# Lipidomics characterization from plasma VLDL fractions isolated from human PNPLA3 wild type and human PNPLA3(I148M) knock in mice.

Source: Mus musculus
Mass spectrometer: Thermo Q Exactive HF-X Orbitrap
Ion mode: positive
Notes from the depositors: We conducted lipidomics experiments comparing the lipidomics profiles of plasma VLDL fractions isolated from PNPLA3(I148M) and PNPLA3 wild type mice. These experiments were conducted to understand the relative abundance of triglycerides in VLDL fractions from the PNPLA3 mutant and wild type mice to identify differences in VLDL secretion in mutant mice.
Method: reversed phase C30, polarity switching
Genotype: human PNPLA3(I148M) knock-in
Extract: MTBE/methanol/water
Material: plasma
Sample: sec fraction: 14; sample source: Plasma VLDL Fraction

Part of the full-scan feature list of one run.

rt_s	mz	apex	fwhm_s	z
1250	919.7160	5.5e5	6	1
1250	224.6915	4.5e5	6	-
1251	969.8238	4.0e6	6	1
1252	872.7712	9.6e7	6	1
1252	877.7260	1.1e7	7	1
1252	943.8079	8.3e6	6	1
1252	893.7002	1.1e6	6	1
1252	311.0452	1.1e6	432	-
1252	218.1877	9.3e5	6	-
1252	939.8122	7.9e5	5	1
1252	218.1945	6.1e5	6	-
1252	218.4386	5.6e5	6	-
1252	941.8251	5.2e5	5	1
1253	928.7971	6.7e5	6	1
1253	915.8141	6.4e5	6	1
1253	914.8167	4.8e5	4	-
1253	575.5036	4.7e5	6	-
1256	948.8024	5.2e6	6	1
1256	972.8013	6.9e5	5	1
1256	953.7586	6.7e5	6	1
1258	922.7869	2.0e7	5	1
1258	927.7419	2.9e6	6	1
1258	993.8252	1.6e6	5	1
1258	700.6314	9.7e5	7	-
1259	705.5849	6.2e5	9	1
1259	815.7828	4.4e5	5	1
1260	974.8179	1.3e6	6	1
1261	896.7711	4.7e6	5	1
1261	886.7868	1.7e6	6	1
1261	901.7264	6.8e5	5	1
1262	860.7708	2.8e6	6	1
1262	851.6789	8.7e5	6	1
1262	865.7259	5.0e5	6	1
1264	369.3512	4.9e5	8	-
1264	953.7574	4.7e5	5	1
1265	250.1777	8.9e5	242	-
1266	929.7574	9.2e5	7	1
1266	995.8396	5.4e5	8	1
1268	903.7421	1.8e6	5	1
1269	898.7866	1.2e7	6	1
1269	924.8020	6.3e6	16	1
1269	969.8243	8.9e5	6	1
1269	227.1139	9.1e5	430	-
1270	872.7714	4.2e6	6	1
1270	950.8161	2.7e6	10	1
1271	900.8368	1.8e7	3	1
1271	834.7539	1.6e7	7	1
1271	207.4448	2.2e6	6	2
1271	872.8427	2.1e6	5	1
1271	856.8093	2.0e6	6	1
1271	850.7277	2.0e6	6	1
1271	871.8437	1.3e6	4	-
1271	207.6957	1.3e6	6	-
1271	833.7465	9.1e5	8	-
1271	409.2546	4.6e5	18	-
1272	829.7992	2.6e8	6	1
1272	828.7932	1.6e7	6	-
1272	570.5470	4.0e6	6	1
1272	207.4512	2.3e6	6	2
1272	882.8262	1.6e6	5	1
1272	885.8234	1.5e6	5	1
1272	523.4716	1.5e6	6	1
1272	899.8310	1.5e6	5	-
1272	207.7019	1.2e6	6	-
1272	986.9092	1.1e6	6	1
1272	897.8397	8.2e5	6	1
1272	393.3204	4.6e5	277	-
1273	896.8423	8.7e5	6	-
1273	439.3824	5.8e5	27	-
1273	827.7868	4.6e5	6	-
1274	437.3601	4.5e5	10	-
1275	900.8005	6.9e7	6	1
1275	971.8390	5.1e6	6	1
1275	905.7574	4.3e6	6	1
1275	822.7550	3.9e6	6	1
1275	225.1953	7.0e5	6	-
1275	745.6564	7.0e5	49	-
1275	790.6863	6.7e5	60	-
1275	225.2023	6.6e5	5	-
1275	963.9065	5.5e5	18	-
1275	953.8286	5.3e5	10	-
1275	601.5183	1.3e6	6	1
1275	773.6887	1.1e6	303	-
1275	367.3248	7.0e5	336	-
1275	747.5229	6.2e5	19	-
1275	229.1547	4.9e5	377	-
1275	415.2114	4.6e5	15	-
1276	895.7157	1.3e6	7	1
1276	917.8295	1.3e6	6	1
1276	941.8304	1.1e6	7	-
1276	930.8125	1.1e6	6	1
1276	218.9490	9.7e5	6	-
1276	916.8341	8.2e5	4	-
1276	224.7812	5.7e5	11	-
1277	874.7866	2.1e8	6	1
1277	945.8236	1.5e7	6	1
1277	879.7416	1.3e7	6	1
1277	218.6914	1.8e6	6	2
1277	218.6983	1.7e6	5	2
1277	218.9423	1.1e6	7	-
1277	1031.8981	9.4e5	5	1
1277	575.5030	9.4e5	6	-
1277	577.5183	7.2e5	6	1
1277	576.5069	5.7e5	4	-
1278	231.1088	4.0e6	502	1
1278	482.4054	1.6e6	1300	-
1278	942.8301	1.2e6	6	1
1278	796.7396	7.6e5	5	1
1278	995.7976	5.1e5	6	-
1279	848.7709	3.4e7	6	1
1279	926.8173	8.4e6	6	1
1279	245.1245	4.3e6	706	-
1279	919.8068	2.3e6	6	1
1279	268.0143	6.4e5	538	-
1279	997.8557	6.0e5	6	1
1280	853.7263	3.3e6	6	1
1280	931.7720	6.9e5	6	-
1283	976.8332	6.5e5	5	1
1286	723.6600	2.4e6	7	1
1286	862.7866	2.3e6	6	1
1286	369.3514	6.7e5	6	1
1287	950.8179	2.0e6	6	1
1289	836.7711	1.1e6	7	1
1289	914.8182	5.2e5	7	1
1290	924.8024	1.5e6	6	1
1291	888.8024	2.4e6	7	1
1291	810.7551	5.2e5	6	1
1295	942.8489	7.4e5	10	-
1298	902.8178	3.3e7	12	1
1298	926.8179	5.0e6	6	1
1298	907.7730	2.9e6	13	1
1298	973.8550	2.0e6	12	1
1298	723.6606	2.9e6	6	1
1298	369.3514	1.3e6	6	1
1298	603.5348	8.3e5	6	1
1298	257.1244	5.3e5	292	-
1299	876.8024	1.1e8	6	1
1299	947.8394	7.4e6	6	1
1299	219.1955	1.0e6	6	2
1299	897.7325	7.6e5	6	1
1299	219.2023	7.6e5	5	2
1299	943.8488	6.6e5	10	1
1299	219.4463	6.3e5	6	-
1299	919.8444	5.6e5	6	1
1299	219.4531	4.9e5	5	-
1300	881.7573	9.0e6	6	1
1300	900.8023	3.1e6	5	1
1300	577.5187	1.0e6	6	1
1300	997.8107	5.0e5	5	1
1300	246.1279	4.7e5	444	-
1301	928.8330	8.6e6	6	1
1301	789.6834	1.1e6	283	-
1301	999.8703	6.4e5	7	-
1302	850.7867	2.5e7	6	1
1302	855.7424	2.3e6	7	1
1302	933.7878	5.9e5	7	1
1303	921.8230	1.5e6	5	1
1303	751.5180	6.6e5	156	-
1304	333.1881	4.5e5	294	-
1305	824.7708	5.5e6	5	1
1305	829.7265	6.5e5	5	1
1306	954.8487	7.9e5	6	1
1310	261.1097	6.5e5	93	-
1313	707.6067	3.5e6	87	-
1313	890.8179	1.6e6	6	1
1313	679.5756	6.7e5	65	-
1313	517.2566	5.1e5	192	-
1313	722.5894	4.9e5	92	-
1315	944.8649	1.1e6	8	1
1316	864.8023	1.2e6	6	1
1316	234.0973	8.6e5	790	-
1316	413.2662	4.8e5	88	-
1318	217.1046	1.3e6	568	-
1318	355.2817	8.7e5	88	-
1318	916.8334	5.8e5	14	1
1318	860.8074	5.2e5	6	1
1319	369.3512	5.6e5	8	1
1321	838.7865	6.0e5	6	1
1322	954.8489	6.8e5	7	1
1322	834.7916	5.9e5	6	1
1323	215.1254	4.8e5	87	-
1325	904.8337	8.9e6	7	1
1325	909.7890	9.0e5	7	1
1326	956.8646	2.3e6	7	1
1326	975.8709	6.2e5	7	1
1328	271.1515	2.3e6	94	-
1328	928.8336	6.2e5	6	1
1328	374.3028	4.5e5	87	-
1328	878.8181	8.8e6	6	1
1328	883.7737	8.6e5	6	1
1328	949.8556	6.8e5	6	1
1329	930.8492	3.0e6	14	1
1331	285.1308	1.0e6	88	-
1331	910.8273	5.4e5	4	1
1333	852.8023	2.9e6	6	1
1338	253.0907	5.6e6	392	-
1339	708.6100	1.8e6	87	-
1339	250.1777	1.0e6	88	-
1339	376.3186	5.3e5	89	-
1339	215.0791	4.7e5	88	-
1341	892.8338	6.3e5	8	1
1342	369.3515	9.1e5	7	1
1342	666.6191	4.4e5	5	-
1343	836.8072	4.8e5	6	1
1343	888.8391	8.0e5	7	1
1344	959.8830	6.1e5	6	1
1346	866.8180	4.4e5	6	1
1347	932.8653	2.5e6	7	1
1347	862.8236	1.3e6	6	1
1347	721.5859	9.9e5	87	-
1347	705.6389	6.0e5	88	-
1348	310.2351	6.8e5	65	-
1349	985.8846	7.9e5	395	1
1351	725.6085	1.4e6	89	-
1352	906.8495	2.3e6	7	1
1353	958.8804	8.4e5	8	-
1354	275.1234	5.7e5	64	-
1355	255.1062	1.0e6	87	-
1356	723.6018	1.0e7	93	1
1356	408.3086	1.4e6	87	1
1357	704.6356	2.4e6	87	-
1357	709.6137	5.0e5	65	-
1357	406.3291	4.5e5	92	-
1359	880.8337	1.2e6	6	1
1360	343.1727	2.0e6	88	-
1361	327.2504	2.6e6	88	-
1361	760.6663	5.6e5	65	-
1366	774.6922	5.1e5	269	-
1366	438.3790	1.9e6	646	-
1366	250.9878	1.2e6	497	-
1366	282.2791	8.2e5	12	-
1366	303.1800	8.2e5	10	-
1366	666.6593	8.1e5	128	-
1366	236.1870	7.8e5	10	-
1366	916.8697	7.1e5	8	1
1366	474.3905	6.9e5	100	-
1366	395.3507	6.5e5	246	-
1366	213.1962	5.5e5	220	-
1366	336.3110	5.5e5	13	-
1366	306.2720	5.3e5	13	-
1366	304.2494	5.1e5	262	-
1366	278.2689	4.7e5	9	-
1367	681.6510	4.8e6	352	1
1367	422.3417	4.2e6	9	-
1367	322.2951	3.7e6	286	1
1367	391.2840	2.0e6	9	-
1367	350.3264	1.4e6	104	1
1367	864.8388	1.1e6	6	1
1367	436.3575	1.1e6	10	1
1367	702.6520	9.2e5	82	-
1367	386.3779	8.3e5	6	1
1367	380.3371	8.1e5	401	1
1367	377.3260	6.6e5	446	-
1367	667.6138	5.9e5	14	1
1367	331.1125	4.9e5	219	-
1367	231.0936	4.5e5	10	-
1367	217.1951	4.5e5	6	-
1368	369.3516	1.5e8	6	1
1368	701.6197	1.3e7	285	1
1368	1026.9965	3.2e6	6	1
1368	680.4806	1.2e6	9	1
1368	257.2264	1.1e6	6	1
1368	226.1802	9.1e5	89	-
1368	247.2420	8.8e5	6	-
1368	259.2420	8.4e5	6	-
1368	680.6345	8.2e5	8	-
1368	287.2732	7.7e5	7	1
1368	215.1799	7.5e5	6	-
1368	203.1796	6.4e5	6	-
1368	233.2264	6.2e5	6	-
1368	219.2107	6.0e5	6	-
1368	227.2117	5.6e5	12	-
1368	273.2575	5.4e5	6	-
1368	201.1640	4.5e5	5	-
1369	675.6785	3.1e7	6	1
1369	338.3416	4.0e6	16	1
1369	674.6721	2.0e6	6	-
1369	663.4543	1.8e6	9	1
1369	243.2110	1.6e6	6	-
1369	699.6043	9.7e5	246	1
1369	683.6091	8.2e5	13	1
1369	244.1908	7.5e5	319	-
1369	746.7153	7.2e5	7	1
1369	270.2428	5.0e5	67	-
1370	685.6248	7.9e6	199	1
1370	228.1959	3.2e6	254	-
1370	366.3214	3.2e6	471	-
1370	305.2685	2.7e6	113	-
1370	394.3503	2.1e6	390	-
1370	665.6561	1.8e6	45	-
1370	984.8783	1.5e6	264	-
1370	657.5935	1.4e6	15	1
1370	423.3453	1.3e6	9	1
1370	333.2998	6.2e5	16	-
1370	392.2880	5.9e5	9	-
1370	369.3738	4.9e5	7	-
1371	410.3477	1.9e6	504	1
1371	349.2947	1.9e6	386	1
1371	293.2334	7.5e5	383	-
1371	718.6472	5.8e5	138	1
1371	239.1272	5.4e5	10	-
1371	231.1592	5.2e5	10	-
1371	261.2423	4.5e5	9	-
1373	960.8962	5.3e5	7	1
1373	838.8231	5.2e5	5	1
1373	890.8552	9.0e5	6	1
1375	215.0791	4.9e5	146	-
1377	934.8806	5.0e5	9	1
1378	376.3186	5.2e5	146	-
1380	751.5180	4.7e5	149	-
1380	374.3029	4.4e5	146	-
1387	908.8651	5.7e5	5	1
1389	406.3292	5.0e5	144	-
1389	918.8861	4.8e5	8	1
1390	310.2352	6.7e5	144	-
1394	413.2662	4.7e5	145	-
1395	343.1727	2.1e6	148	-
1395	892.8702	7.1e5	9	1
1397	267.1063	5.5e6	404	1
1399	250.1778	1.0e6	145	-
1399	1006.8613	1.0e6	144	-
1416	443.1831	4.5e5	145	-
1422	215.1254	4.9e5	157	-
1430	255.1062	1.1e6	147	-
1435	722.5896	5.5e5	144	-
1438	339.1390	4.6e5	240	-
1443	254.0941	5.4e5	240	-
1444	285.1308	1.0e6	152	-
1450	709.6136	5.7e5	144	-
1450	760.6659	5.5e5	144	-
1453	350.2664	4.4e5	146	-
1455	1005.8579	1.5e6	144	-
1457	299.1097	5.2e5	147	-
1458	679.5756	7.9e5	144	-
1458	705.6390	7.5e5	145	-
1459	688.6401	6.3e5	145	1
1459	498.4003	5.3e5	414	-
1477	454.3741	1.1e6	527	-
1477	786.6845	5.7e5	144	-
1478	723.6019	1.2e7	144	1
1478	703.6315	6.0e6	145	-
1478	707.6068	4.3e6	144	1
1478	739.5724	5.0e5	143	-
1485	517.2566	5.1e5	144	-
1488	680.5789	4.5e5	144	-
1495	704.6357	2.7e6	144	-
1495	271.1515	2.5e6	151	-
1495	408.3086	1.5e6	146	-
1495	721.5860	1.2e6	144	-
1496	213.1097	4.7e5	155	-
1504	205.1296	1.5e6	154	-
1505	328.2540	7.5e5	147	-
1517	303.1175	1.6e6	151	-
1517	202.1299	1.6e6	219	-
1517	341.2662	5.5e5	148	-
1518	225.0959	5.3e6	151	1
1518	327.2505	3.4e6	149	-
1518	355.2817	1.1e6	147	1
1518	297.1221	4.7e5	188	-
1519	217.1047	1.8e6	154	-
1519	206.1037	1.3e6	8	-
1519	253.1272	8.5e5	31	-
1519	399.3083	7.9e5	81	-
1519	281.1355	5.6e5	299	-
1519	214.1299	5.1e5	12	-
1519	277.1404	4.9e5	55	-
1519	443.3346	4.6e5	23	-
1520	239.1114	1.9e7	8	1
1520	201.1347	6.4e6	7	1
1520	209.1019	5.0e6	9	1
1520	253.1658	4.3e6	7	1
1520	273.1668	1.7e6	6	-
1520	371.2768	1.5e6	101	1
1520	208.1194	1.4e6	12	-
1520	215.1503	1.3e6	10	-
1520	281.1971	1.2e6	11	-
1520	279.2543	9.7e5	308	-
1520	279.2178	8.6e5	15	-
1520	213.0869	8.5e5	6	-
1520	226.1913	6.4e5	11	-
1520	231.1451	6.1e5	8	-
1520	221.1010	5.6e5	8	-
1520	243.1815	5.4e5	50	-
1520	415.3033	5.1e5	15	-
1520	255.0750	4.9e5	14	-
1520	217.1296	1.6e7	8	1
1520	203.1139	6.3e6	10	1
1520	239.1501	4.6e6	7	1
1520	213.1346	2.3e6	8	1
1520	211.1917	1.5e6	19	-
1520	267.1815	1.2e6	10	-
1520	265.1659	8.3e5	9	-
1520	251.1115	7.5e5	155	-
1520	255.1816	6.7e5	31	-
1520	311.1440	6.6e5	8	-
1520	241.0958	6.5e5	13	-
1520	289.1615	6.3e5	9	-
1520	295.2491	6.0e5	8	-
1520	261.1309	5.6e5	13	-
1520	283.1762	5.5e5	13	-
